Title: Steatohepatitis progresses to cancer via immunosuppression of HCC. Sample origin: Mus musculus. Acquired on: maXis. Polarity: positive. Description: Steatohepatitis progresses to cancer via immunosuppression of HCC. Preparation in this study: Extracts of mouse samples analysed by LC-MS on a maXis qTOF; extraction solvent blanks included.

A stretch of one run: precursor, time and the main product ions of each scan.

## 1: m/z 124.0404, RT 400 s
mass:123.0563 | y:26 / mass:123.0930 | y:9 / mass:123.9673 | y:9 / mass:124.0413 | y:100 / mass:124.0880 | y:43.

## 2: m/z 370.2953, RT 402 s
mass:85.0306 | y:12 / mass:87.0592 | y:2 / mass:132.0030 | y:2 / mass:161.1354 | y:1 / mass:185.1080 | y:1 / mass:191.1802 | y:2 / mass:268.2766 | y:2 / mass:292.1156 | y:2 / mass:311.2234 | y:4 / mass:312.9703 | y:1 / mass:325.1657 | y:2 / mass:337.2590 | y:2 / mass:355.2734 | y:5 / mass:370.2939 | y:100.

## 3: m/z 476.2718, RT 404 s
mass:119.0867 | y:22 / mass:161.1289 | y:5 / mass:335.2578 | y:100 / mass:336.2621 | y:18 / mass:395.2288 | y:8 / mass:398.2102 | y:5 / mass:413.2285 | y:5 / mass:414.2432 | y:7 / mass:415.2069 | y:7 / mass:431.2455 | y:15 / mass:449.2563 | y:26 / mass:450.2645 | y:11 / mass:457.3078 | y:6 / mass:467.2628 | y:8.

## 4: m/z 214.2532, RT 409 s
mass:83.0866 | y:6 / mass:84.9623 | y:8 / mass:125.9884 | y:8 / mass:131.0012 | y:8 / mass:143.9986 | y:6 / mass:157.0713 | y:15 / mass:162.0088 | y:11 / mass:168.1402 | y:8 / mass:178.0810 | y:13 / mass:179.0071 | y:12 / mass:200.1021 | y:6 / mass:211.0114 | y:6 / mass:211.1247 | y:14 / mass:214.2519 | y:100.

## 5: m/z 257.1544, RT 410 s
mass:81.0728 | y:16 / mass:109.1032 | y:26 / mass:144.0625 | y:35 / mass:147.1204 | y:13 / mass:171.0859 | y:15 / mass:178.0916 | y:16 / mass:184.0916 | y:33 / mass:197.0988 | y:21 / mass:207.1218 | y:18 / mass:216.1303 | y:35 / mass:225.1356 | y:72 / mass:234.1374 | y:56 / mass:243.1344 | y:13 / mass:246.1481 | y:100.

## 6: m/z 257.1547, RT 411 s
mass:81.0734 | y:12 / mass:107.0893 | y:9 / mass:144.0635 | y:12 / mass:170.0780 | y:15 / mass:187.1507 | y:14 / mass:198.1077 | y:18 / mass:207.1252 | y:10 / mass:216.1243 | y:20 / mass:225.1339 | y:100 / mass:233.1321 | y:10 / mass:234.1374 | y:83 / mass:237.1474 | y:11 / mass:246.1491 | y:61 / mass:255.1568 | y:11.

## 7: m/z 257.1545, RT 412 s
mass:81.0738 | y:18 / mass:93.0709 | y:24 / mass:144.0674 | y:15 / mass:152.0709 | y:16 / mass:170.0792 | y:16 / mass:184.0939 | y:20 / mass:216.1283 | y:16 / mass:225.1327 | y:100 / mass:233.1303 | y:16 / mass:234.1373 | y:61 / mass:235.1391 | y:23 / mass:237.1511 | y:15 / mass:243.1434 | y:29 / mass:246.1478 | y:31.

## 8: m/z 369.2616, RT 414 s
mass:110.0707 | y:10 / mass:159.1094 | y:4 / mass:179.0170 | y:5 / mass:214.1580 | y:7 / mass:217.1564 | y:5 / mass:226.0713 | y:6 / mass:231.1753 | y:4 / mass:299.1839 | y:5 / mass:313.6711 | y:5 / mass:339.2241 | y:6 / mass:350.2309 | y:5 / mass:351.2106 | y:5 / mass:367.2471 | y:69 / mass:369.2597 | y:100.

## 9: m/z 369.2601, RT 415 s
mass:119.0858 | y:11 / mass:129.1045 | y:19 / mass:142.0784 | y:11 / mass:149.0098 | y:9 / mass:149.1349 | y:12 / mass:184.1300 | y:11 / mass:236.0091 | y:11 / mass:241.1593 | y:10 / mass:260.1545 | y:11 / mass:260.1890 | y:9 / mass:261.1250 | y:8 / mass:337.2441 | y:9 / mass:367.2444 | y:90 / mass:369.2611 | y:100.

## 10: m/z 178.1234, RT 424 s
mass:91.0553 | y:18 / mass:116.9748 | y:13 / mass:119.0477 | y:13 / mass:131.0046 | y:19 / mass:131.1397 | y:13 / mass:136.9256 | y:8 / mass:149.0211 | y:7 / mass:175.1030 | y:11 / mass:178.1204 | y:100.

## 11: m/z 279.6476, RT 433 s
mass:86.0989 | y:22 / mass:104.1091 | y:27 / mass:118.9202 | y:18 / mass:125.0010 | y:44 / mass:136.9316 | y:18 / mass:154.9467 | y:8 / mass:181.0250 | y:8 / mass:184.0733 | y:79 / mass:185.0753 | y:9 / mass:190.9666 | y:8 / mass:198.9686 | y:13 / mass:216.9771 | y:9 / mass:240.0996 | y:100 / mass:241.0999 | y:11.

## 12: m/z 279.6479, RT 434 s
mass:86.0991 | y:26 / mass:118.9215 | y:24 / mass:125.0014 | y:45 / mass:136.9336 | y:23 / mass:140.8874 | y:12 / mass:154.9415 | y:13 / mass:180.9629 | y:14 / mass:181.0271 | y:16 / mass:184.0751 | y:85 / mass:240.0985 | y:100 / mass:241.1000 | y:18 / mass:256.1547 | y:14 / mass:258.0448 | y:15 / mass:271.1451 | y:12.

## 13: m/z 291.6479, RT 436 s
mass:79.0583 | y:17 / mass:104.1097 | y:28 / mass:112.9924 | y:24 / mass:125.0028 | y:36 / mass:154.9438 | y:23 / mass:159.1172 | y:20 / mass:172.9532 | y:17 / mass:180.9541 | y:44 / mass:181.0277 | y:21 / mass:184.0742 | y:100 / mass:198.9727 | y:39 / mass:240.1020 | y:74 / mass:241.1037 | y:32 / mass:281.1021 | y:22.

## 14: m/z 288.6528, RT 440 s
mass:95.0879 | y:73 / mass:104.1077 | y:56 / mass:146.9906 | y:27 / mass:184.0756 | y:67 / mass:188.9257 | y:28 / mass:193.1824 | y:27 / mass:202.0113 | y:27 / mass:211.9745 | y:27 / mass:214.9375 | y:40 / mass:230.0855 | y:26 / mass:240.0970 | y:100 / mass:255.9998 | y:75 / mass:268.9675 | y:24 / mass:287.1351 | y:39.

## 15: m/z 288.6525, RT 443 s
mass:104.1087 | y:88 / mass:125.0038 | y:39 / mass:133.1026 | y:26 / mass:136.9328 | y:34 / mass:162.9486 | y:29 / mass:180.9558 | y:23 / mass:184.0745 | y:100 / mass:185.0744 | y:25 / mass:196.9300 | y:21 / mass:212.9481 | y:31 / mass:228.9795 | y:48 / mass:240.1003 | y:47 / mass:256.0027 | y:28 / mass:258.0432 | y:22.

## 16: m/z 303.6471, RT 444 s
mass:81.0730 | y:20 / mass:86.0980 | y:27 / mass:119.0901 | y:24 / mass:150.9910 | y:21 / mass:166.0650 | y:21 / mass:180.9576 | y:33 / mass:184.0702 | y:52 / mass:216.9934 | y:55 / mass:222.0607 | y:22 / mass:240.0945 | y:68 / mass:241.1190 | y:22 / mass:246.9951 | y:21 / mass:284.2985 | y:100 / mass:295.1427 | y:73.

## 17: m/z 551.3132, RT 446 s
mass:104.1096 | y:34 / mass:184.0714 | y:13 / mass:313.2790 | y:6 / mass:337.2024 | y:9 / mass:343.1894 | y:8 / mass:363.2873 | y:33 / mass:364.2927 | y:18 / mass:497.1964 | y:6 / mass:502.3259 | y:6 / mass:523.7549 | y:6 / mass:523.7825 | y:6 / mass:548.2695 | y:9 / mass:548.3705 | y:6 / mass:551.3154 | y:100.

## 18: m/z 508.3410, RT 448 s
mass:86.1027 | y:11 / mass:104.1081 | y:15 / mass:146.9830 | y:6 / mass:184.0739 | y:96 / mass:240.0959 | y:5 / mass:337.2740 | y:30 / mass:338.2761 | y:10 / mass:363.2899 | y:5 / mass:364.2888 | y:32 / mass:365.3001 | y:12 / mass:473.2015 | y:9 / mass:478.7517 | y:5 / mass:506.2876 | y:10 / mass:508.3379 | y:100.

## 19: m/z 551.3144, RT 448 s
mass:104.1098 | y:18 / mass:184.0732 | y:12 / mass:228.9725 | y:5 / mass:313.2692 | y:5 / mass:343.1972 | y:5 / mass:363.2919 | y:30 / mass:364.2924 | y:11 / mass:495.1475 | y:5 / mass:505.2337 | y:6 / mass:518.3358 | y:5 / mass:548.2783 | y:15 / mass:548.3645 | y:8 / mass:549.5314 | y:5 / mass:551.3140 | y:100.

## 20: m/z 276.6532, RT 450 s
mass:82.0717 | y:66 / mass:112.9922 | y:90 / mass:118.9196 | y:88 / mass:131.0000 | y:66 / mass:151.0435 | y:58 / mass:156.0764 | y:78 / mass:183.1790 | y:100 / mass:184.0672 | y:80 / mass:203.1156 | y:58 / mass:204.0681 | y:78 / mass:210.9675 | y:68 / mass:241.1356 | y:68 / mass:257.2004 | y:82 / mass:269.9859 | y:66.

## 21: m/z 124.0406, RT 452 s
mass:91.0315 | y:5 / mass:124.0404 | y:100.

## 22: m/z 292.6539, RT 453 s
mass:104.1073 | y:36 / mass:124.9999 | y:21 / mass:154.9410 | y:51 / mass:165.0562 | y:24 / mass:172.9504 | y:35 / mass:184.0736 | y:100 / mass:185.0787 | y:25 / mass:210.9700 | y:19 / mass:216.9742 | y:32 / mass:228.9822 | y:33 / mass:240.1042 | y:70 / mass:253.9995 | y:19 / mass:256.9673 | y:23 / mass:269.9963 | y:22.

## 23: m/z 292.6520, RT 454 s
mass:86.0978 | y:34 / mass:125.0028 | y:51 / mass:136.9290 | y:55 / mass:154.9418 | y:100 / mass:162.9481 | y:57 / mass:184.0725 | y:55 / mass:188.9309 | y:40 / mass:190.9634 | y:45 / mass:240.0986 | y:85 / mass:255.0291 | y:34 / mass:271.1188 | y:40 / mass:271.8418 | y:32 / mass:273.1183 | y:36 / mass:275.2023 | y:34.

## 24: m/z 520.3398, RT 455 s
mass:86.0993 | y:11 / mass:104.1081 | y:27 / mass:124.9997 | y:5 / mass:146.9821 | y:15 / mass:184.0443 | y:3 / mass:184.0743 | y:72 / mass:185.0770 | y:5 / mass:313.2733 | y:11 / mass:337.2757 | y:5 / mass:339.2905 | y:19 / mass:459.2480 | y:55 / mass:460.2497 | y:14 / mass:518.3219 | y:100 / mass:520.3365 | y:81.

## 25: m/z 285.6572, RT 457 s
mass:104.1087 | y:49 / mass:112.9923 | y:41 / mass:118.9199 | y:30 / mass:136.9317 | y:37 / mass:149.0105 | y:33 / mass:154.9410 | y:79 / mass:167.0418 | y:28 / mass:172.9560 | y:35 / mass:180.9567 | y:25 / mass:184.0730 | y:91 / mass:227.1935 | y:20 / mass:240.0993 | y:58 / mass:268.1435 | y:24 / mass:277.1547 | y:100.

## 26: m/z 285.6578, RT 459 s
mass:104.1090 | y:39 / mass:112.9910 | y:25 / mass:118.9224 | y:28 / mass:136.9301 | y:22 / mass:154.9436 | y:21 / mass:184.0699 | y:36 / mass:192.9610 | y:20 / mass:228.9807 | y:28 / mass:240.0965 | y:40 / mass:267.7910 | y:18 / mass:267.8659 | y:22 / mass:271.2015 | y:31 / mass:277.1529 | y:100 / mass:280.3427 | y:18.

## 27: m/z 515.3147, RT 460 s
mass:86.0989 | y:5 / mass:104.1088 | y:54 / mass:146.9832 | y:10 / mass:180.9598 | y:3 / mass:184.0758 | y:5 / mass:228.9812 | y:3 / mass:313.2736 | y:15 / mass:314.2794 | y:3 / mass:415.2178 | y:2 / mass:459.2488 | y:100 / mass:460.2525 | y:17 / mass:478.3279 | y:7 / mass:479.3291 | y:2 / mass:515.3143 | y:60.

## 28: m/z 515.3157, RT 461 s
mass:86.0987 | y:7 / mass:104.1088 | y:59 / mass:146.9835 | y:15 / mass:180.9576 | y:4 / mass:184.0735 | y:7 / mass:313.2722 | y:15 / mass:314.2786 | y:3 / mass:459.2487 | y:100 / mass:460.2500 | y:20 / mass:478.3307 | y:6 / mass:479.3335 | y:3 / mass:515.3156 | y:69.

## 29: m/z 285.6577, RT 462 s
mass:86.0695 | y:24 / mass:104.1101 | y:63 / mass:118.9234 | y:39 / mass:149.1297 | y:37 / mass:167.0458 | y:50 / mass:184.0739 | y:100 / mass:198.9656 | y:27 / mass:208.2230 | y:25 / mass:210.9687 | y:54 / mass:216.9751 | y:47 / mass:243.1307 | y:46 / mass:276.8476 | y:38 / mass:276.9057 | y:28 / mass:277.1515 | y:89.

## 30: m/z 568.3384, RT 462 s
mass:86.0992 | y:8 / mass:104.1095 | y:60 / mass:105.1109 | y:5 / mass:146.9829 | y:24 / mass:184.0744 | y:89 / mass:185.0795 | y:8 / mass:212.0600 | y:6 / mass:363.2890 | y:22 / mass:509.2653 | y:100 / mass:510.2798 | y:15 / mass:511.2696 | y:8 / mass:517.2722 | y:6 / mass:565.3304 | y:9 / mass:568.3347 | y:97.

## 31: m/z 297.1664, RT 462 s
mass:105.0807 | y:39 / mass:113.9628 | y:41 / mass:184.0789 | y:41 / mass:196.9268 | y:44 / mass:214.9378 | y:67 / mass:237.9944 | y:31 / mass:238.8988 | y:28 / mass:240.9595 | y:40 / mass:254.0274 | y:27 / mass:256.0037 | y:100 / mass:256.1250 | y:38 / mass:276.1398 | y:49 / mass:277.1539 | y:30 / mass:284.8321 | y:31.

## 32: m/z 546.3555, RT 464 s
mass:86.0983 | y:7 / mass:104.1086 | y:18 / mass:125.0020 | y:5 / mass:146.9830 | y:28 / mass:164.9910 | y:3 / mass:184.0741 | y:85 / mass:185.0785 | y:5 / mass:339.2890 | y:20 / mass:340.2952 | y:5 / mass:485.2641 | y:17 / mass:486.2661 | y:5 / mass:528.3450 | y:8 / mass:544.3384 | y:98 / mass:546.3539 | y:100.

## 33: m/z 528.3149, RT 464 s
mass:104.1086 | y:16 / mass:125.0019 | y:8 / mass:184.0714 | y:25 / mass:185.0798 | y:12 / mass:186.0806 | y:13 / mass:240.0989 | y:14 / mass:339.2936 | y:8 / mass:340.2965 | y:12 / mass:387.2923 | y:27 / mass:478.3293 | y:8 / mass:518.3120 | y:9 / mass:525.3682 | y:22 / mass:526.2903 | y:11 / mass:528.3216 | y:100.

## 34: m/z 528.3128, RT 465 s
mass:104.1090 | y:17 / mass:173.0211 | y:16 / mass:184.0728 | y:24 / mass:185.0747 | y:8 / mass:186.0742 | y:12 / mass:240.1050 | y:8 / mass:340.2916 | y:22 / mass:387.2895 | y:21 / mass:388.2932 | y:14 / mass:496.3399 | y:8 / mass:510.2975 | y:15 / mass:525.2921 | y:9 / mass:525.3657 | y:22 / mass:528.3159 | y:100.

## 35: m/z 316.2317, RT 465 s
mass:187.0642 | y:10 / mass:198.9674 | y:7 / mass:212.2377 | y:29 / mass:236.9825 | y:8 / mass:256.0040 | y:8 / mass:270.2188 | y:10 / mass:277.0952 | y:11 / mass:277.1558 | y:15 / mass:286.1649 | y:9 / mass:298.2562 | y:8 / mass:313.0261 | y:8 / mass:313.6637 | y:7 / mass:314.1771 | y:19 / mass:316.2292 | y:100.

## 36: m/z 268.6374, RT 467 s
mass:83.0852 | y:60 / mass:104.1081 | y:100 / mass:112.9953 | y:52 / mass:123.1086 | y:46 / mass:124.9879 | y:39 / mass:125.1342 | y:39 / mass:149.0130 | y:39 / mass:150.0455 | y:38 / mass:154.9408 | y:43 / mass:162.9535 | y:64 / mass:166.7948 | y:39 / mass:180.9611 | y:39 / mass:192.9550 | y:50 / mass:196.9457 | y:46.

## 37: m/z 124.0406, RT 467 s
mass:83.0646 | y:5 / mass:124.0401 | y:100.

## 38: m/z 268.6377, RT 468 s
mass:85.0850 | y:29 / mass:86.0984 | y:36 / mass:112.9903 | y:100 / mass:118.9182 | y:45 / mass:125.0016 | y:36 / mass:138.0454 | y:36 / mass:172.9184 | y:27 / mass:188.9277 | y:59 / mass:217.9511 | y:33 / mass:228.9783 | y:49 / mass:239.9665 | y:55 / mass:241.0201 | y:34 / mass:244.9598 | y:41 / mass:265.2242 | y:28.

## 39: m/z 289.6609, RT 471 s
mass:86.1018 | y:61 / mass:97.1042 | y:37 / mass:124.1194 | y:29 / mass:134.0039 | y:42 / mass:178.9249 | y:37 / mass:184.0759 | y:46 / mass:188.9261 | y:100 / mass:196.9294 | y:29 / mass:240.0972 | y:79 / mass:255.9983 | y:100 / mass:267.8658 | y:33 / mass:274.0178 | y:37 / mass:281.1572 | y:30 / mass:288.1469 | y:54.

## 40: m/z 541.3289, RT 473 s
mass:86.0988 | y:11 / mass:104.1087 | y:52 / mass:146.9826 | y:11 / mass:162.9480 | y:4 / mass:184.0756 | y:8 / mass:278.9326 | y:2 / mass:339.2907 | y:8 / mass:340.2847 | y:3 / mass:475.2130 | y:4 / mass:485.1834 | y:3 / mass:485.2658 | y:100 / mass:486.2675 | y:15 / mass:504.3438 | y:7 / mass:541.3301 | y:56.

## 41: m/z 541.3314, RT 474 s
mass:86.0976 | y:10 / mass:104.1084 | y:45 / mass:105.1112 | y:3 / mass:125.0003 | y:4 / mass:146.9824 | y:14 / mass:184.0740 | y:9 / mass:339.2928 | y:11 / mass:340.2967 | y:4 / mass:372.1907 | y:4 / mass:475.2161 | y:5 / mass:485.2638 | y:100 / mass:486.2673 | y:22 / mass:504.3476 | y:4 / mass:541.3304 | y:38.

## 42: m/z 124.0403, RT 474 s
mass:75.9346 | y:5 / mass:90.0091 | y:4 / mass:124.0399 | y:100.

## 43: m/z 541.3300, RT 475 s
mass:86.0981 | y:10 / mass:104.1090 | y:56 / mass:146.9828 | y:15 / mass:184.0731 | y:9 / mass:339.2901 | y:13 / mass:475.2226 | y:5 / mass:485.1953 | y:3 / mass:485.2645 | y:100 / mass:486.2657 | y:17 / mass:504.3479 | y:5 / mass:516.5139 | y:4 / mass:522.3583 | y:4 / mass:538.3375 | y:4 / mass:541.3331 | y:58.

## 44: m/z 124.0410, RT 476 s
mass:83.0619 | y:5 / mass:113.9626 | y:3 / mass:124.0410 | y:100.

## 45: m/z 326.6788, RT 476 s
mass:78.0131 | y:18 / mass:107.0917 | y:19 / mass:135.1115 | y:16 / mass:136.9313 | y:23 / mass:167.0462 | y:20 / mass:178.0501 | y:16 / mass:180.9651 | y:23 / mass:184.0724 | y:30 / mass:281.1619 | y:19 / mass:281.2963 | y:17 / mass:282.1336 | y:16 / mass:290.1617 | y:100 / mass:310.3130 | y:47 / mass:310.6754 | y:19.

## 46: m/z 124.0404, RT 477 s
mass:82.0686 | y:7 / mass:93.0728 | y:4 / mass:99.9559 | y:6 / mass:112.0374 | y:4 / mass:124.0401 | y:100.

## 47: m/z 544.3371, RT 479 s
mass:86.0985 | y:8 / mass:104.1076 | y:36 / mass:125.0005 | y:5 / mass:146.9832 | y:14 / mass:184.0729 | y:90 / mass:339.2910 | y:7 / mass:475.2115 | y:3 / mass:485.2627 | y:43 / mass:486.2684 | y:10 / mass:541.3284 | y:9 / mass:541.8290 | y:8 / mass:542.2837 | y:3 / mass:542.3408 | y:5 / mass:544.3365 | y:100.

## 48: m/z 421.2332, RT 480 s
mass:136.0758 | y:6 / mass:136.9300 | y:5 / mass:146.9848 | y:9 / mass:267.0219 | y:6 / mass:272.1472 | y:6 / mass:295.0637 | y:11 / mass:313.8250 | y:7 / mass:321.1460 | y:35 / mass:323.1945 | y:5 / mass:351.2009 | y:6 / mass:365.2202 | y:7 / mass:383.2972 | y:7 / mass:419.1867 | y:10 / mass:421.2325 | y:100.

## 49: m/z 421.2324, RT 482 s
mass:125.0034 | y:11 / mass:146.9799 | y:11 / mass:171.1447 | y:10 / mass:184.0750 | y:21 / mass:255.1696 | y:9 / mass:281.1643 | y:9 / mass:290.1596 | y:11 / mass:319.1913 | y:12 / mass:321.1389 | y:39 / mass:325.2549 | y:10 / mass:337.2184 | y:10 / mass:358.2323 | y:10 / mass:419.1889 | y:60 / mass:421.2331 | y:100.

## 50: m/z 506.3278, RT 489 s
mass:86.0984 | y:10 / mass:104.1079 | y:30 / mass:105.1173 | y:6 / mass:125.0001 | y:13 / mass:184.0737 | y:100 / mass:195.0031 | y:6 / mass:327.2920 | y:8 / mass:365.3001 | y:34 / mass:488.2755 | y:6 / mass:488.3189 | y:7 / mass:492.3447 | y:15 / mass:504.1462 | y:6 / mass:504.4449 | y:8 / mass:506.3244 | y:43.

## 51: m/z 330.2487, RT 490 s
mass:88.0411 | y:7 / mass:91.0596 | y:8 / mass:95.0895 | y:8 / mass:109.1003 | y:14 / mass:110.0731 | y:8 / mass:119.0859 | y:23 / mass:226.2607 | y:21 / mass:239.2367 | y:19 / mass:257.1407 | y:9 / mass:312.3239 | y:18 / mass:313.2733 | y:9 / mass:314.2895 | y:10 / mass:328.2555 | y:15 / mass:330.2459 | y:100.

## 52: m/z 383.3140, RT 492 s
mass:121.1029 | y:6 / mass:124.0529 | y:9 / mass:130.0522 | y:18 / mass:158.9867 | y:6 / mass:241.0045 | y:7 / mass:304.2701 | y:7 / mass:317.1999 | y:8 / mass:341.2978 | y:6 / mass:341.3713 | y:7 / mass:353.1998 | y:6 / mass:366.1697 | y:10 / mass:381.1198 | y:7 / mass:381.2417 | y:10 / mass:383.3122 | y:100.

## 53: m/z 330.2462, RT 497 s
mass:95.0882 | y:16 / mass:109.1056 | y:16 / mass:116.0560 | y:11 / mass:119.0895 | y:17 / mass:120.0885 | y:12 / mass:124.0899 | y:10 / mass:226.2563 | y:31 / mass:239.2374 | y:40 / mass:246.9936 | y:11 / mass:269.9615 | y:11 / mass:284.2382 | y:13 / mass:313.2770 | y:24 / mass:316.0114 | y:18 / mass:330.2464 | y:100.

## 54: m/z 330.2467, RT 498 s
mass:87.0296 | y:11 / mass:97.1035 | y:8 / mass:119.0895 | y:10 / mass:123.1064 | y:9 / mass:125.0628 | y:9 / mass:143.1047 | y:10 / mass:190.9538 | y:9 / mass:219.1012 | y:12 / mass:226.2610 | y:24 / mass:239.2365 | y:24 / mass:240.2696 | y:13 / mass:285.9770 | y:8 / mass:313.2769 | y:13 / mass:330.2452 | y:100.

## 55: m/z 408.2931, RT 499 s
mass:81.0726 | y:37 / mass:93.0726 | y:15 / mass:97.1033 | y:21 / mass:109.1059 | y:26 / mass:121.1031 | y:28 / mass:123.1205 | y:33 / mass:136.0428 | y:100 / mass:137.1310 | y:23 / mass:147.1208 | y:27 / mass:204.1865 | y:15 / mass:313.2831 | y:21 / mass:337.2116 | y:18 / mass:393.2408 | y:25 / mass:408.2894 | y:67.

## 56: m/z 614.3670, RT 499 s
mass:122.0646 | y:10 / mass:140.0737 | y:14 / mass:158.0815 | y:27 / mass:176.0922 | y:28 / mass:220.0370 | y:15 / mass:341.3058 | y:100 / mass:342.3109 | y:25 / mass:542.3350 | y:8 / mass:543.3204 | y:7 / mass:560.3308 | y:42 / mass:561.3397 | y:16 / mass:578.3427 | y:13 / mass:596.3558 | y:9 / mass:614.3669 | y:87.

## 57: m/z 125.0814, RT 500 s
mass:84.9635 | y:100 / mass:115.9567 | y:39 / mass:116.9661 | y:41 / mass:120.9803 | y:24.

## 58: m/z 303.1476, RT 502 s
mass:88.0427 | y:74 / mass:136.9312 | y:65 / mass:154.9421 | y:100 / mass:172.9511 | y:42 / mass:190.9638 | y:36 / mass:210.9674 | y:58 / mass:228.9780 | y:99 / mass:240.1042 | y:49 / mass:246.9919 | y:87 / mass:283.1339 | y:47 / mass:291.1682 | y:26 / mass:292.1407 | y:83 / mass:293.1769 | y:30 / mass:301.1390 | y:25.

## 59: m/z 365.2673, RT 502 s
mass:135.0930 | y:9 / mass:136.9195 | y:14 / mass:193.1735 | y:11 / mass:199.1037 | y:11 / mass:240.0988 | y:10 / mass:250.0790 | y:10 / mass:316.6819 | y:11 / mass:318.9987 | y:11 / mass:322.7014 | y:11 / mass:334.1531 | y:12 / mass:340.6609 | y:12 / mass:346.1763 | y:11 / mass:363.2449 | y:13 / mass:365.2630 | y:100.

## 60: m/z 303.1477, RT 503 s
mass:88.0413 | y:100 / mass:118.9238 | y:26 / mass:136.9321 | y:91 / mass:154.9423 | y:52 / mass:172.9544 | y:52 / mass:184.0723 | y:30 / mass:190.9661 | y:50 / mass:192.9564 | y:27 / mass:210.9703 | y:44 / mass:213.9830 | y:21 / mass:246.9905 | y:60 / mass:283.1330 | y:23 / mass:292.1427 | y:33 / mass:301.1216 | y:21.

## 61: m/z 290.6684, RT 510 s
mass:85.1038 | y:57 / mass:104.1090 | y:100 / mass:188.9272 | y:80 / mass:195.9472 | y:70 / mass:210.9670 | y:100 / mass:214.9378 | y:55 / mass:226.0130 | y:55 / mass:238.1515 | y:93 / mass:244.0367 | y:55 / mass:244.9486 | y:59 / mass:247.9473 | y:84 / mass:256.0103 | y:70 / mass:258.0411 | y:61 / mass:280.1673 | y:64.

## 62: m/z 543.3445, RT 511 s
mass:86.0992 | y:6 / mass:104.1085 | y:49 / mass:146.9826 | y:10 / mass:184.0746 | y:6 / mass:198.9670 | y:2 / mass:341.3045 | y:15 / mass:342.3096 | y:3 / mass:477.2298 | y:5 / mass:487.2794 | y:100 / mass:488.2819 | y:21 / mass:506.3599 | y:5 / mass:524.3715 | y:3 / mass:543.3468 | y:26.

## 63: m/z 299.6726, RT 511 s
mass:118.9265 | y:29 / mass:136.9325 | y:19 / mass:154.9430 | y:13 / mass:162.9519 | y:14 / mass:172.9545 | y:16 / mass:184.0746 | y:55 / mass:217.2225 | y:13 / mass:228.9784 | y:38 / mass:241.1797 | y:12 / mass:246.9837 | y:13 / mass:254.9929 | y:25 / mass:263.2373 | y:10 / mass:291.1695 | y:51 / mass:299.6713 | y:100.

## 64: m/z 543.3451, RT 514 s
mass:86.0990 | y:7 / mass:104.1088 | y:45 / mass:105.1126 | y:3 / mass:146.9817 | y:12 / mass:184.0730 | y:4 / mass:341.3079 | y:10 / mass:342.3084 | y:3 / mass:443.2482 | y:2 / mass:477.2273 | y:4 / mass:487.2793 | y:100 / mass:488.2828 | y:21 / mass:506.3560 | y:2 / mass:543.3470 | y:25.

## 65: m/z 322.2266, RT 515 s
mass:88.0423 | y:26 / mass:112.0296 | y:44 / mass:121.0382 | y:37 / mass:136.9324 | y:44 / mass:149.0120 | y:27 / mass:228.9758 | y:33 / mass:246.9875 | y:25 / mass:285.2460 | y:32 / mass:287.2570 | y:26 / mass:291.1703 | y:100 / mass:299.6736 | y:64 / mass:301.1549 | y:24 / mass:303.1823 | y:71 / mass:322.2240 | y:79.

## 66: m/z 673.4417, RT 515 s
mass:104.1091 | y:16 / mass:184.0745 | y:35 / mass:192.9604 | y:15 / mass:375.2569 | y:13 / mass:459.2191 | y:14 / mass:477.2274 | y:47 / mass:478.2340 | y:17 / mass:491.7971 | y:24 / mass:495.2466 | y:19 / mass:500.8000 | y:15 / mass:522.3190 | y:100 / mass:522.8303 | y:62 / mass:523.3223 | y:17 / mass:524.3709 | y:21.

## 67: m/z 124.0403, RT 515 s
mass:123.0576 | y:24 / mass:123.0883 | y:5 / mass:124.0410 | y:100 / mass:124.0888 | y:64.

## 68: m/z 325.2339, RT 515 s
mass:84.0837 | y:14 / mass:136.9309 | y:23 / mass:147.0826 | y:18 / mass:149.0132 | y:13 / mass:158.0436 | y:25 / mass:228.1319 | y:20 / mass:240.1086 | y:17 / mass:255.0114 | y:14 / mass:279.2372 | y:22 / mass:289.1475 | y:16 / mass:291.1743 | y:50 / mass:292.1685 | y:38 / mass:293.1602 | y:20 / mass:325.2317 | y:100.

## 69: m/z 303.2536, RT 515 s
mass:95.0907 | y:24 / mass:104.1061 | y:18 / mass:109.1015 | y:17 / mass:118.9219 | y:26 / mass:154.9408 | y:19 / mass:184.0723 | y:46 / mass:211.2083 | y:68 / mass:212.2169 | y:18 / mass:228.9775 | y:31 / mass:229.2221 | y:19 / mass:285.2453 | y:59 / mass:286.2495 | y:19 / mass:291.1703 | y:31 / mass:299.6743 | y:100.

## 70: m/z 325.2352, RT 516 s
mass:136.9363 | y:19 / mass:184.0726 | y:12 / mass:190.9693 | y:14 / mass:228.9750 | y:10 / mass:282.1672 | y:19 / mass:291.1695 | y:33 / mass:292.1366 | y:16 / mass:292.1618 | y:13 / mass:292.2451 | y:12 / mass:294.8414 | y:12 / mass:299.6721 | y:11 / mass:300.1741 | y:11 / mass:307.2576 | y:10 / mass:325.2342 | y:100.

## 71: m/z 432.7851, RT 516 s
mass:104.1114 | y:4 / mass:112.9945 | y:4 / mass:167.0404 | y:3 / mass:184.0755 | y:16 / mass:228.9806 | y:4 / mass:254.9925 | y:4 / mass:291.1699 | y:6 / mass:296.0568 | y:5 / mass:300.6859 | y:3 / mass:303.1889 | y:6 / mass:341.2355 | y:4 / mass:359.2463 | y:3 / mass:424.7535 | y:3 / mass:432.7880 | y:100.

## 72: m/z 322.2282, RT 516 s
mass:83.0930 | y:15 / mass:112.0318 | y:20 / mass:149.0155 | y:16 / mass:184.0719 | y:31 / mass:211.2054 | y:20 / mass:216.9792 | y:16 / mass:217.1295 | y:16 / mass:223.0507 | y:17 / mass:282.1743 | y:16 / mass:285.1746 | y:21 / mass:291.1741 | y:100 / mass:299.6735 | y:29 / mass:303.1882 | y:36 / mass:322.2289 | y:95.

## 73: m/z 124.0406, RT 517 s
mass:96.0480 | y:4 / mass:122.0195 | y:6 / mass:124.0404 | y:100.

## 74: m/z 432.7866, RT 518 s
mass:95.0886 | y:6 / mass:104.1062 | y:6 / mass:180.9573 | y:8 / mass:184.0749 | y:6 / mass:190.9715 | y:6 / mass:233.2285 | y:8 / mass:291.1651 | y:9 / mass:299.6723 | y:10 / mass:303.1861 | y:11 / mass:359.2016 | y:7 / mass:374.0106 | y:6 / mass:430.2978 | y:11 / mass:430.3356 | y:23 / mass:432.7885 | y:100.

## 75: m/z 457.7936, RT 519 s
mass:79.0474 | y:6 / mass:113.1523 | y:8 / mass:121.0999 | y:7 / mass:123.1171 | y:7 / mass:162.9570 | y:7 / mass:184.0735 | y:10 / mass:210.9772 | y:6 / mass:217.1582 | y:7 / mass:281.1718 | y:7 / mass:299.6737 | y:8 / mass:314.0607 | y:10 / mass:425.3020 | y:8 / mass:455.3338 | y:6 / mass:457.7959 | y:100.

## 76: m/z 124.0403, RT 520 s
mass:80.0517 | y:6 / mass:105.0458 | y:4 / mass:110.9776 | y:5 / mass:113.9651 | y:5 / mass:115.9633 | y:10 / mass:124.0394 | y:100.

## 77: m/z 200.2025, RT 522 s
mass:83.0865 | y:7 / mass:130.9942 | y:7 / mass:147.9480 | y:4 / mass:152.9972 | y:7 / mass:181.1577 | y:7 / mass:182.1939 | y:6 / mass:189.1160 | y:15 / mass:200.2034 | y:100.

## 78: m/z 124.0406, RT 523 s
mass:100.9433 | y:4 / mass:124.0397 | y:100.

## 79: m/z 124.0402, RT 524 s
mass:111.9949 | y:4 / mass:113.9639 | y:4 / mass:124.0396 | y:100.

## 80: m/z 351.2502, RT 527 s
mass:83.0894 | y:9 / mass:85.0733 | y:12 / mass:116.9859 | y:9 / mass:163.1464 | y:10 / mass:169.0804 | y:10 / mass:185.1366 | y:9 / mass:223.0392 | y:14 / mass:261.2217 | y:13 / mass:293.1738 | y:12 / mass:301.1697 | y:9 / mass:311.1978 | y:8 / mass:329.1776 | y:10 / mass:349.2448 | y:32 / mass:351.2483 | y:100.

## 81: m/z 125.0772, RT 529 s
mass:84.0452 | y:100 / mass:107.0622 | y:60.

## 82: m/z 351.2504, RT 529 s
mass:93.0231 | y:13 / mass:125.0932 | y:10 / mass:135.1171 | y:11 / mass:164.1246 | y:11 / mass:230.1367 | y:10 / mass:303.1729 | y:11 / mass:306.6722 | y:11 / mass:324.3476 | y:15 / mass:329.1970 | y:10 / mass:339.2201 | y:9 / mass:346.9301 | y:9 / mass:349.2441 | y:28 / mass:349.2804 | y:11 / mass:351.2484 | y:100.

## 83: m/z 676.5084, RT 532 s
mass:223.0476 | y:3 / mass:311.1895 | y:5 / mass:329.2003 | y:4 / mass:348.2438 | y:17 / mass:348.7462 | y:9 / mass:349.2466 | y:2 / mass:351.2509 | y:100 / mass:352.2546 | y:15 / mass:512.3748 | y:19 / mass:512.8819 | y:10 / mass:513.3734 | y:3.

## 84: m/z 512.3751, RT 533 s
mass:131.0025 | y:6 / mass:184.0728 | y:7 / mass:223.0506 | y:7 / mass:230.1363 | y:26 / mass:293.1795 | y:7 / mass:311.1928 | y:21 / mass:312.1938 | y:6 / mass:329.1969 | y:14 / mass:348.2434 | y:100 / mass:348.7446 | y:28 / mass:367.2148 | y:6 / mass:368.7538 | y:5 / mass:510.3957 | y:14 / mass:512.3733 | y:13.

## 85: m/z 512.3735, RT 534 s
mass:112.0300 | y:9 / mass:184.0773 | y:5 / mass:223.0490 | y:6 / mass:230.1366 | y:15 / mass:311.1924 | y:18 / mass:312.1978 | y:4 / mass:313.1950 | y:5 / mass:329.2000 | y:13 / mass:330.1993 | y:3 / mass:348.2423 | y:100 / mass:348.7463 | y:32 / mass:349.2475 | y:15 / mass:510.3954 | y:23 / mass:512.3735 | y:17.

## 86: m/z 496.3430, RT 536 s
mass:184.0721 | y:12 / mass:311.1880 | y:15 / mass:315.1913 | y:9 / mass:324.3310 | y:12 / mass:333.2412 | y:8 / mass:335.1989 | y:11 / mass:342.2543 | y:9 / mass:355.3217 | y:100 / mass:356.3223 | y:11 / mass:403.1937 | y:8 / mass:451.3257 | y:8 / mass:478.3257 | y:10 / mass:494.3141 | y:11 / mass:496.3431 | y:75.

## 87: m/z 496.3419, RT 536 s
mass:113.1372 | y:8 / mass:155.0091 | y:13 / mass:184.0701 | y:9 / mass:311.1894 | y:27 / mass:329.2040 | y:17 / mass:333.2402 | y:15 / mass:351.2525 | y:10 / mass:355.2223 | y:8 / mass:355.3189 | y:50 / mass:367.2177 | y:9 / mass:435.2865 | y:9 / mass:478.3327 | y:16 / mass:494.3763 | y:12 / mass:496.3358 | y:100.

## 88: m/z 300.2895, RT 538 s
mass:97.0956 | y:8 / mass:99.1208 | y:8 / mass:111.0785 | y:10 / mass:124.0248 | y:8 / mass:147.1194 | y:9 / mass:148.0572 | y:9 / mass:179.1473 | y:12 / mass:197.1256 | y:8 / mass:230.9382 | y:8 / mass:258.2790 | y:18 / mass:283.2049 | y:12 / mass:283.2652 | y:17 / mass:298.6761 | y:8 / mass:300.2879 | y:100.

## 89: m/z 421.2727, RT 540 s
mass:84.0948 | y:6 / mass:109.9952 | y:7 / mass:119.0874 | y:6 / mass:155.0103 | y:30 / mass:166.9796 | y:6 / mass:171.1422 | y:6 / mass:173.0226 | y:7 / mass:183.0416 | y:100 / mass:185.0428 | y:6 / mass:351.2487 | y:7 / mass:377.1622 | y:7 / mass:385.3237 | y:8 / mass:419.2846 | y:10 / mass:421.2762 | y:13.

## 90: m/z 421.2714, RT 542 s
mass:81.0670 | y:7 / mass:103.0302 | y:6 / mass:106.0514 | y:7 / mass:154.9405 | y:7 / mass:155.0101 | y:34 / mass:182.9610 | y:8 / mass:183.0416 | y:100 / mass:219.2051 | y:7 / mass:327.1751 | y:9 / mass:373.2498 | y:19 / mass:374.2046 | y:7 / mass:374.2679 | y:9 / mass:394.2889 | y:7 / mass:419.3054 | y:7.

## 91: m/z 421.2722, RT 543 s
mass:79.0535 | y:5 / mass:98.9846 | y:9 / mass:135.1149 | y:6 / mass:155.0122 | y:24 / mass:183.0421 | y:100 / mass:206.1199 | y:5 / mass:217.7841 | y:6 / mass:223.0514 | y:8 / mass:255.1445 | y:5 / mass:311.2678 | y:7 / mass:374.2564 | y:24 / mass:374.7620 | y:22 / mass:375.7520 | y:5 / mass:385.1837 | y:8.
